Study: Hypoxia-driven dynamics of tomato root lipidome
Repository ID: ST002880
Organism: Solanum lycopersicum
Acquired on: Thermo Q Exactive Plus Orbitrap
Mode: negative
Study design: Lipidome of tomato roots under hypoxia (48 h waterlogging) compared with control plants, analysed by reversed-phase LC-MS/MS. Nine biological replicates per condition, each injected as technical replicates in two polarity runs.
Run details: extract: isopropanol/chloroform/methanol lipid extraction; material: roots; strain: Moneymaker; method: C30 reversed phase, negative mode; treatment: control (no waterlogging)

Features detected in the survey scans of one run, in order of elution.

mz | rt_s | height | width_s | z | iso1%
351.907 | 2316 | 2.2e5 | 16 | 1 | 24
358.826 | 2316 | 8.1e4 | 29 | 1 | 36
217.853 | 2316 | 7.0e4 | 23 | - | -
193.037 | 2316 | 6.9e4 | 30 | - | -
333.918 | 2316 | 6.3e4 | 17 | - | -
117.918 | 2318 | 4.0e5 | 7 | - | -
148.938 | 2318 | 9.4e4 | 77 | - | -
245.848 | 2318 | 8.7e4 | 40 | - | -
115.880 | 2318 | 6.3e4 | 16 | - | -
379.938 | 2320 | 1.1e5 | 30 | - | -
193.930 | 2320 | 9.3e4 | 16 | - | -
144.928 | 2321 | 1.1e5 | 10 | - | -
335.912 | 2322 | 5.4e5 | 46 | 1 | 24
363.943 | 2322 | 1.7e5 | 44 | - | -
131.914 | 2325 | 2.6e5 | 13 | - | -
144.917 | 2326 | 1.0e5 | 6 | - | -
118.931 | 2327 | 7.7e4 | 6 | - | -
160.978 | 2328 | 7.8e4 | 28 | - | -
115.915 | 2329 | 1.2e5 | 21 | - | -
134.893 | 2330 | 4.7e5 | 4 | - | -
115.925 | 2330 | 6.9e4 | 13 | - | -
144.866 | 2331 | 8.4e4 | 13 | - | -
144.917 | 2332 | 8.7e4 | 2 | - | -
115.879 | 2333 | 9.6e4 | 8 | - | -
101.940 | 2333 | 9.1e4 | 30 | - | -
193.931 | 2334 | 6.9e4 | 4 | - | -
117.918 | 2335 | 4.2e5 | 15 | - | -
115.915 | 2335 | 9.5e4 | 11 | - | -
144.928 | 2335 | 9.2e4 | 31 | - | -
115.960 | 2335 | 7.9e4 | 4 | - | -
144.979 | 2335 | 7.5e4 | 5 | - | -
117.935 | 2338 | 5.7e5 | 9 | - | -
144.917 | 2339 | 8.9e4 | 7 | - | -
113.023 | 2339 | 7.7e4 | 2 | - | -
134.893 | 2341 | 5.0e5 | 10 | - | -
117.918 | 2341 | 3.6e5 | 5 | - | -
100.924 | 2341 | 2.9e5 | 8 | - | -
144.916 | 2341 | 9.7e4 | 17 | 1 | 19
115.879 | 2341 | 8.5e4 | 11 | - | -
101.932 | 2342 | 3.3e5 | 14 | - | -
134.894 | 2342 | 3.6e5 | 2 | - | -
193.930 | 2342 | 7.1e4 | 6 | - | -
117.935 | 2344 | 5.6e5 | 18 | - | -
117.918 | 2345 | 3.3e5 | 4 | - | -
115.960 | 2345 | 7.9e4 | 9 | - | -
115.915 | 2346 | 8.3e4 | 15 | - | -
115.880 | 2346 | 7.6e4 | 5 | - | -
144.867 | 2346 | 6.9e4 | 8 | - | -
117.918 | 2348 | 3.6e5 | 6 | - | -
115.915 | 2348 | 7.9e4 | 12 | - | -
134.920 | 2349 | 1.3e5 | 13 | - | -
131.914 | 2349 | 2.2e5 | 7 | - | -
115.959 | 2349 | 7.9e4 | 7 | - | -
113.023 | 2349 | 7.1e4 | 13 | - | -
100.924 | 2350 | 2.4e5 | 4 | - | -
144.917 | 2350 | 8.9e4 | 5 | - | -
160.917 | 2352 | 3.4e5 | 8 | - | -
134.920 | 2352 | 1.0e5 | 3 | - | -
131.914 | 2353 | 2.2e5 | 11 | - | -
142.928 | 2354 | 5.1e5 | 3 | - | -
117.918 | 2354 | 3.5e5 | 8 | - | -
101.932 | 2354 | 3.1e5 | 17 | - | -
144.917 | 2356 | 9.0e4 | 15 | - | -
115.915 | 2356 | 8.5e4 | 9 | - | -
113.925 | 2358 | 5.3e5 | 4 | - | -
115.879 | 2358 | 7.6e4 | 8 | - | -
144.865 | 2358 | 6.8e4 | 16 | - | -
144.917 | 2359 | 7.9e4 | 2 | - | -
144.980 | 2360 | 6.7e4 | 10 | - | -
113.023 | 2361 | 6.8e4 | 5 | - | -
117.935 | 2362 | 4.7e5 | 3 | - | -
160.917 | 2362 | 2.8e5 | 60 | - | -
144.916 | 2362 | 8.2e4 | 10 | - | -
115.915 | 2362 | 7.3e4 | 8 | - | -
100.924 | 2363 | 2.2e5 | 6 | - | -
117.918 | 2364 | 3.2e5 | 5 | - | -
115.916 | 2364 | 7.0e4 | 3 | - | -
173.925 | 2364 | 7.2e4 | 19 | - | -
134.894 | 2365 | 3.9e5 | 2 | - | -
130.928 | 2365 | 1.9e5 | 18 | - | -
117.918 | 2366 | 3.1e5 | 3 | - | -
115.959 | 2367 | 7.6e4 | 5 | 1 | 13
114.933 | 2367 | 3.0e5 | 88 | - | -
113.023 | 2367 | 6.7e4 | 6 | - | -
131.914 | 2368 | 2.1e5 | 8 | - | -
134.920 | 2368 | 1.2e5 | 13 | - | -
117.935 | 2370 | 5.1e5 | 8 | - | -
144.916 | 2370 | 9.2e4 | 10 | - | -
115.915 | 2370 | 7.8e4 | 5 | - | -
117.935 | 2371 | 4.0e5 | 4 | - | -
117.918 | 2371 | 3.1e5 | 3 | - | -
131.914 | 2371 | 2.1e5 | 10 | - | -
134.920 | 2372 | 9.6e4 | 2 | - | -
117.918 | 2374 | 3.1e5 | 4 | - | -
134.893 | 2374 | 4.4e5 | 3 | - | -
115.915 | 2375 | 7.7e4 | 12 | - | -
134.893 | 2377 | 4.4e5 | 6 | - | -
101.932 | 2377 | 2.9e5 | 24 | - | -
144.928 | 2377 | 8.1e4 | 12 | - | -
144.866 | 2377 | 7.3e4 | 12 | - | -
